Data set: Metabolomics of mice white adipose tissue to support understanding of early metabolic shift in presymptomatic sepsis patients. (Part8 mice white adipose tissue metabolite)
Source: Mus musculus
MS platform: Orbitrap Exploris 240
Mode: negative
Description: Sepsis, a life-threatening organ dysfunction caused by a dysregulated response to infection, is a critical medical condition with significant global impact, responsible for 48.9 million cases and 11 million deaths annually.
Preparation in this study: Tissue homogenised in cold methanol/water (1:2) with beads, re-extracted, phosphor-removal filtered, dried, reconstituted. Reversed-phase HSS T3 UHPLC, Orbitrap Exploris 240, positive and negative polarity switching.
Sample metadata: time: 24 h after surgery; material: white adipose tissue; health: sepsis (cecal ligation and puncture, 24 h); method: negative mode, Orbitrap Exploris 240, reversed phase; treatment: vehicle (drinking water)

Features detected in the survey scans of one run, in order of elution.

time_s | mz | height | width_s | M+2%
126 | 143.952 | 4.1e4 | 6 | -
126 | 334.900 | 3.5e4 | 4 | -
126 | 221.012 | 3.3e4 | 2 | -
126 | 233.947 | 1.3e5 | 7 | -
126 | 334.880 | 1.1e5 | 7 | -
126 | 259.910 | 8.9e4 | 7 | -
126 | 264.912 | 6.1e4 | 7 | -
126 | 261.910 | 5.6e4 | 6 | -
126 | 339.838 | 5.2e4 | 10 | -
126 | 535.830 | 5.1e4 | 4 | -
126 | 196.957 | 3.9e4 | 6 | -
126 | 204.993 | 3.6e4 | 7 | -
127 | 262.909 | 1.4e5 | 7 | -
127 | 260.909 | 1.0e5 | 6 | -
127 | 256.911 | 8.1e4 | 6 | -
127 | 189.957 | 5.1e4 | 7 | -
127 | 258.909 | 4.9e4 | 6 | -
127 | 412.868 | 4.1e4 | 7 | -
127 | 537.808 | 4.1e4 | 6 | -
127 | 217.883 | 3.8e4 | 7 | -
127 | 336.879 | 3.4e4 | 7 | -
127 | 273.901 | 3.4e4 | 7 | -
128 | 422.896 | 5.5e4 | 4 | -
129 | 379.877 | 8.1e4 | 6 | 29
129 | 369.848 | 6.8e4 | 5 | -
130 | 187.861 | 5.8e4 | 6 | -
131 | 183.848 | 4.4e4 | 6 | -
133 | 102.934 | 6.3e4 | 6 | -
134 | 267.887 | 3.2e4 | 14 | -
135 | 123.902 | 1.6e5 | 14 | -
135 | 144.923 | 1.2e5 | 9 | -
135 | 191.867 | 3.1e4 | 99 | -
135 | 179.842 | 4.5e4 | 78 | -
137 | 191.020 | 4.1e4 | 6 | -
138 | 133.907 | 9.9e4 | 12 | -
138 | 102.934 | 8.0e4 | 19 | -
138 | 159.860 | 4.4e4 | 13 | -
138 | 101.934 | 4.0e4 | 10 | -
138 | 163.897 | 3.1e4 | 10 | -
138 | 195.811 | 1.3e5 | 54 | -
138 | 173.926 | 1.1e5 | 13 | -
138 | 119.908 | 8.0e4 | 8 | -
138 | 145.881 | 6.8e4 | 109 | -
138 | 85.947 | 6.6e4 | 13 | -
138 | 215.905 | 3.6e4 | 19 | -
138 | 218.868 | 3.4e4 | 8 | -
138 | 134.895 | 3.1e4 | 10 | -
140 | 292.966 | 5.3e4 | 4 | -
140 | 148.044 | 3.9e4 | 4 | -
140 | 293.974 | 3.2e4 | 3 | -
141 | 461.795 | 4.6e4 | 73 | -
141 | 315.864 | 4.3e4 | 94 | -
142 | 148.919 | 5.3e4 | 184 | -
144 | 123.902 | 1.5e5 | 8 | -
145 | 159.869 | 4.4e4 | 16 | -
145 | 482.790 | 3.4e4 | 13 | -
146 | 157.872 | 1.8e5 | 15 | -
146 | 136.863 | 1.6e5 | 15 | -
146 | 326.830 | 7.9e4 | 14 | -
146 | 98.907 | 4.7e4 | 8 | -
146 | 328.829 | 3.3e4 | 15 | -
146 | 128.878 | 1.0e5 | 8 | -
146 | 256.955 | 8.6e4 | 15 | -
146 | 344.866 | 7.1e4 | 21 | -
146 | 275.880 | 5.1e4 | 82 | -
146 | 334.838 | 5.0e4 | 8 | 42
146 | 138.907 | 4.8e4 | 9 | -
146 | 153.900 | 4.8e4 | 5 | -
146 | 248.887 | 4.0e4 | 6 | -
146 | 92.920 | 3.7e4 | 7 | -
146 | 141.868 | 3.5e4 | 56 | -
146 | 210.884 | 3.3e4 | 11 | -
147 | 126.881 | 1.6e5 | 6 | -
147 | 170.871 | 1.6e5 | 10 | -
147 | 136.910 | 1.6e5 | 8 | -
147 | 172.868 | 1.1e5 | 11 | -
147 | 183.848 | 7.9e4 | 5 | -
147 | 170.833 | 6.2e4 | 20 | -
147 | 189.858 | 5.9e4 | 6 | -
147 | 197.890 | 5.7e4 | 7 | -
147 | 238.858 | 4.1e4 | 6 | -
147 | 193.877 | 3.7e4 | 6 | -
147 | 172.830 | 3.7e4 | 10 | -
147 | 259.816 | 3.4e4 | 12 | -
148 | 187.861 | 1.0e5 | 6 | -
148 | 265.851 | 6.1e4 | 82 | -
148 | 185.845 | 4.8e4 | 6 | -
148 | 210.950 | 4.0e4 | 8 | -
148 | 240.855 | 3.3e4 | 5 | -
148 | 228.960 | 3.1e4 | 11 | -
148 | 221.842 | 1.6e5 | 106 | -
148 | 257.819 | 9.8e4 | 29 | -
148 | 231.871 | 8.3e4 | 111 | -
148 | 339.838 | 4.1e4 | 8 | -
148 | 223.840 | 3.4e4 | 14 | -
148 | 359.996 | 3.1e4 | 5 | -
149 | 255.822 | 9.2e4 | 23 | -
149 | 267.848 | 4.2e4 | 20 | -
152 | 197.808 | 1.3e5 | 40 | -
153 | 165.844 | 9.6e4 | 54 | -
